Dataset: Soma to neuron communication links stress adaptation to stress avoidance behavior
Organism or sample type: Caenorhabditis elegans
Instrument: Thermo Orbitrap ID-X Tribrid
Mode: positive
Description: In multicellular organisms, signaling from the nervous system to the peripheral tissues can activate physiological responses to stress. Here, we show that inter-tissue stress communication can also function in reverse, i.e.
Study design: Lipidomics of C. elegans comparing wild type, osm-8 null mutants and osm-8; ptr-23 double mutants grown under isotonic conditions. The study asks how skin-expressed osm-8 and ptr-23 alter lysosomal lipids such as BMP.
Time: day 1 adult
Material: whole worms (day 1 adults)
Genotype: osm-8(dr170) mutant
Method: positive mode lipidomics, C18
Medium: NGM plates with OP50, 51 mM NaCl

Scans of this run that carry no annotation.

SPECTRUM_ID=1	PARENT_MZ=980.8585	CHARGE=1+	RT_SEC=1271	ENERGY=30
Peak m/z  Abundance
130.2747  81.98
247.4926  100.00
382.5439  83.94
614.6395  83.54
//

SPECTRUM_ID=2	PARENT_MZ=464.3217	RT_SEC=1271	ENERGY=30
Peak m/z  Abundance
63.8592   13.83
74.0963   100.00
83.2680   10.96
88.1118   64.01
230.7657  13.34
237.3604  11.58
255.4163  12.26
266.5352  12.10
//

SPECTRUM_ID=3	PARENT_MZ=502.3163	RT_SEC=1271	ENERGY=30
Peak m/z  Abundance
88.1119   100.00
102.1279  31.35
374.1697  10.65
442.2508  14.11
//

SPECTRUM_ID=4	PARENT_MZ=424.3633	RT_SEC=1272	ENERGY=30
Peak m/z  Abundance
52.0829   48.61
88.1122   42.70
89.0597   92.14
133.0860  100.00
239.1488  76.03
356.7002  46.22
//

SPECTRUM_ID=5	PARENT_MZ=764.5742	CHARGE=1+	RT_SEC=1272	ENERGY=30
Peak m/z  Abundance
102.1273  100.00
103.1313  20.80
117.0687  13.53
175.9482  13.65
//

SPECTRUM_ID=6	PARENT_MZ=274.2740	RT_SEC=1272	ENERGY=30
Peak m/z  Abundance
53.0114   14.77
57.0183   17.09
161.8849  14.93
274.2747  100.00
//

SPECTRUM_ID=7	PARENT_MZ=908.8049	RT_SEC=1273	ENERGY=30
Peak m/z  Abundance
95.0851   50.22
97.1011   46.40
100.9756  55.86
102.1276  100.00
109.1006  33.95
178.9848  32.13
189.9030  28.17
292.8717  35.75
603.5316  37.99
617.5450  45.74
618.5505  81.97
626.5170  67.72
639.5282  37.21
640.5355  83.08
//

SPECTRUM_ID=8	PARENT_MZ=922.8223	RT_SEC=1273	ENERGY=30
Peak m/z  Abundance
102.1276  100.00
325.5780  17.60
391.3347  17.59
//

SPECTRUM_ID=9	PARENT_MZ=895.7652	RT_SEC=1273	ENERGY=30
Peak m/z  Abundance
197.8829  5.82
589.0518  6.63
613.5247  6.74
895.7664  100.00
//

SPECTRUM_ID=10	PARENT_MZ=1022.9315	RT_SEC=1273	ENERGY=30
Peak m/z  Abundance
113.7460  86.82
241.6854  91.70
574.5545  100.00
912.1597  89.89
//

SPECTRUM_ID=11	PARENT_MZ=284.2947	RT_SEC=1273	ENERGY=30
Peak m/z  Abundance
80.3654   13.98
284.2947  100.00
//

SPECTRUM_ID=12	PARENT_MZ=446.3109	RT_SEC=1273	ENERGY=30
Peak m/z  Abundance
88.1120   100.00
102.1272  38.92
213.9006  23.55
255.0532  23.86
//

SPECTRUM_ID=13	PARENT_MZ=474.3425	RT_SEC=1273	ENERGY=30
Peak m/z  Abundance
88.1118   100.00
102.1276  37.89
260.8748  23.68
427.3445  23.86
//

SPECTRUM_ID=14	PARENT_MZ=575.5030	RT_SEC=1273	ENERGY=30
Peak m/z  Abundance
81.0695   32.13
95.0850   32.35
102.9424  20.42
121.1012  28.59
156.9594  26.39
575.5062  100.00
//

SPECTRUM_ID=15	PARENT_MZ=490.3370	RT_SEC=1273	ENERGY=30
Peak m/z  Abundance
55.6910   42.75
64.0375   51.37
86.7045   48.34
88.1120   92.19
102.1274  100.00
140.2044  39.16
//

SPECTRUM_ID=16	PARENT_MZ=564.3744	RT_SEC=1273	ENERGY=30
Peak m/z  Abundance
88.1116   100.00
99.1135   50.29
144.1774  51.71
429.6994  52.20
//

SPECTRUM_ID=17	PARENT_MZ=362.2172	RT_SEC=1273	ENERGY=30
Peak m/z  Abundance
75.9881   49.56
88.1120   94.87
102.1277  100.00
117.0731  54.39
//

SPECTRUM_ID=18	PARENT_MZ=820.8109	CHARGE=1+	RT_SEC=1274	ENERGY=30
Peak m/z  Abundance
98.7058   78.32
102.1277  100.00
535.4754  92.97
//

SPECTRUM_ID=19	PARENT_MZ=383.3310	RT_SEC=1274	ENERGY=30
Peak m/z  Abundance
57.8941   18.74
65.0254   15.72
88.1120   18.90
256.8816  15.37
383.3296  100.00
//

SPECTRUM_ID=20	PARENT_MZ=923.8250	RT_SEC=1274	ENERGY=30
Peak m/z  Abundance
97.1013   14.39
102.1275  100.00
505.9712  17.08
923.8133  67.33
//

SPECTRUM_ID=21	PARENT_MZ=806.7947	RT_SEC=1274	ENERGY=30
Peak m/z  Abundance
88.1123   100.00
127.9682  99.02
516.9100  90.92
//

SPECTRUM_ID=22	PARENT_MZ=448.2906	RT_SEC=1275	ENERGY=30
Peak m/z  Abundance
53.9625   24.26
62.0292   27.27
88.1120   100.00
102.1274  54.88
//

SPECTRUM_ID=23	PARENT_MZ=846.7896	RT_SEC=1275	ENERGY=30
Peak m/z  Abundance
97.1013   100.00
143.2035  53.08
561.4924  81.40
704.7505  54.49
//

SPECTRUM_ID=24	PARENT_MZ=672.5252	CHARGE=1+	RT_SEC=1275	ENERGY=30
Peak m/z  Abundance
89.0594   100.00
119.9381  26.00
133.0862  92.38
177.1121  28.66
//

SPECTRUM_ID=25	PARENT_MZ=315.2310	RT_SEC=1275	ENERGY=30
Peak m/z  Abundance
52.0524   14.61
58.0867   15.17
71.9391   15.58
88.1119   100.00
125.0622  16.08
174.0401  17.29
231.7613  17.52
//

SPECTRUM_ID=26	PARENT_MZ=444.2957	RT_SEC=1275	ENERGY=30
Peak m/z  Abundance
88.1118   100.00
102.1277  74.37
246.2593  46.61
277.9141  40.50
//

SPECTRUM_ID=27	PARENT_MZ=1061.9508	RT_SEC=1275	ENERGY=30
Peak m/z  Abundance
149.9421  68.07
456.0362  73.58
572.3588  67.92
885.8315  100.00
908.6279  68.55
963.6071  75.98
//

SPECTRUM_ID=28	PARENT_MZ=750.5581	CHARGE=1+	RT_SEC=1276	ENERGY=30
Peak m/z  Abundance
88.1119   100.00
102.2813  2.10
133.3168  2.17
495.0716  2.39
//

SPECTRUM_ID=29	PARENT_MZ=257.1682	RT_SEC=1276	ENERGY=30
Peak m/z  Abundance
175.0910  10.95
246.7546  11.94
257.1675  100.00
//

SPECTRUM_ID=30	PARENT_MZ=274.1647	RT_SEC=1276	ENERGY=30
Peak m/z  Abundance
50.4823   88.26
77.0235   89.42
86.2420   85.82
239.1300  100.00
//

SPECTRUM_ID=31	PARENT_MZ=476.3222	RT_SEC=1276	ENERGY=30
Peak m/z  Abundance
88.1121   100.00
102.1276  78.12
129.9003  36.94
261.4735  33.42
//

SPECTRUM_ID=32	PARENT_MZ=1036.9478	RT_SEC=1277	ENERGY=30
Peak m/z  Abundance
150.8660  72.61
231.9413  100.00
484.9520  84.91
636.4358  84.47
701.5254  84.42
//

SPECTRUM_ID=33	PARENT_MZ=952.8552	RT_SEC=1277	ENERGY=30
Peak m/z  Abundance
99.2866   30.62
111.0441  100.00
439.8439  37.35
679.5832  45.58
//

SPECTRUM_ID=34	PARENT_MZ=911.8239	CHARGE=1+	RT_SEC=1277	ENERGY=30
Peak m/z  Abundance
95.0855   100.00
102.9871  70.65
163.2962  58.45
//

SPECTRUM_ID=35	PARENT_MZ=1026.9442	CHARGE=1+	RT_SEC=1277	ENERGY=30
Peak m/z  Abundance
114.9365  81.40
129.2914  81.59
309.6909  88.04
355.6129  100.00
//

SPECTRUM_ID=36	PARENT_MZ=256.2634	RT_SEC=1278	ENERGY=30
Peak m/z  Abundance
54.9774   9.31
55.9458   8.50
96.9046   10.03
194.0110  10.03
256.2631  100.00
//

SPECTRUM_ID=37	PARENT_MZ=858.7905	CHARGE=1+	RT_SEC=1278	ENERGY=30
Peak m/z  Abundance
468.7615  49.85
521.1659  46.63
573.4871  100.00
707.3760  54.44
//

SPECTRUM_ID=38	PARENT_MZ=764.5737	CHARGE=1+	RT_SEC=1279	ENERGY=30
Peak m/z  Abundance
102.1275  100.00
//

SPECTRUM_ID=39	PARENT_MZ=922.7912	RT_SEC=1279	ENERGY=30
Peak m/z  Abundance
102.1274  14.15
135.1163  5.75
353.3098  6.99
617.5584  7.18
637.5228  16.33
922.7914  100.00
//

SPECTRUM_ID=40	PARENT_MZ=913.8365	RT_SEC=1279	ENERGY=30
Peak m/z  Abundance
97.1010   92.58
109.1011  100.00
121.1007  71.39
210.8330  61.04
436.4208  65.14
440.1763  56.30
//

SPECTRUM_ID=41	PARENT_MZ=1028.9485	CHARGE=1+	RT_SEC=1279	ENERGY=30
Peak m/z  Abundance
127.0898  85.69
148.1811  81.45
183.9668  84.67
203.0912  88.53
223.8907  79.93
268.2946  80.47
276.7349  80.08
346.9357  81.93
362.0760  81.74
389.9958  87.40
410.8846  87.50
442.3131  81.98
460.7243  86.33
515.7241  86.18
544.1243  86.82
628.0137  86.62
664.4662  100.00
693.7027  89.70
717.4507  98.19
723.6720  94.09
732.6635  94.82
746.2478  85.84
765.4792  81.88
765.7001  93.95
853.5451  81.40
872.1179  80.32
894.0665  92.97
921.3872  85.84
//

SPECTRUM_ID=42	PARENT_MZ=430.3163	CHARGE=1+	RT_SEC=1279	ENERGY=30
Peak m/z  Abundance
88.1119   100.00
101.9348  35.91
102.1279  59.47
183.9189  31.69
191.8085  29.27
323.2831  34.45
//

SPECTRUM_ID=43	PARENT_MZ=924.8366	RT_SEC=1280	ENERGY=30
Peak m/z  Abundance
110.9980  100.00
//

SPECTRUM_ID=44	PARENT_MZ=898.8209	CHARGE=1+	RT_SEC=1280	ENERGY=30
Peak m/z  Abundance
97.1012   67.48
109.1013  59.77
284.6864  44.12
325.2769  51.42
523.4639  37.94
554.7039  44.58
577.5610  95.56
577.7480  40.48
603.5367  100.00
613.5327  53.27
//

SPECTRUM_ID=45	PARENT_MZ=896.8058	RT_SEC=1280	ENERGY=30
Peak m/z  Abundance
216.2675  89.28
265.1383  100.00
628.5347  93.21
//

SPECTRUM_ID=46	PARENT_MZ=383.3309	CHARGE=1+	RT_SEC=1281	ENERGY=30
Peak m/z  Abundance
61.0723   15.20
247.2406  23.24
276.8248  24.10
301.2028  18.48
383.3306  100.00
//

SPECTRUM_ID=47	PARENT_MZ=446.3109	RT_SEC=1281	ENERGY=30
Peak m/z  Abundance
51.6475   42.21
74.5620   39.18
86.5327   44.78
88.1119   100.00
425.2523  52.05
//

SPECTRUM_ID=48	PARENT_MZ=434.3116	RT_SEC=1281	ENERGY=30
Peak m/z  Abundance
88.1122   100.00
180.4777  52.73
//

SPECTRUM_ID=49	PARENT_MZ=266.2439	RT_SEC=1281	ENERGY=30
Peak m/z  Abundance
65.4434   4.85
68.2229   4.91
80.8878   5.29
94.6628   5.22
102.1276  100.00
121.3536  4.50
124.4830  4.68
124.9818  4.97
194.6952  5.31
198.5569  5.09
//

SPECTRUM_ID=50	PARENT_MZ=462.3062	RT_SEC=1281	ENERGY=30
Peak m/z  Abundance
65.0537   40.31
88.1123   100.00
102.1281  75.05
131.9347  47.63
158.9892  52.69
//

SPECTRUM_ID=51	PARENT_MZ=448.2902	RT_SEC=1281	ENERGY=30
Peak m/z  Abundance
50.1055   21.77
62.4426   22.31
88.1120   100.00
91.7527   21.50
119.9197  24.35
167.4578  23.29
329.9890  24.71
//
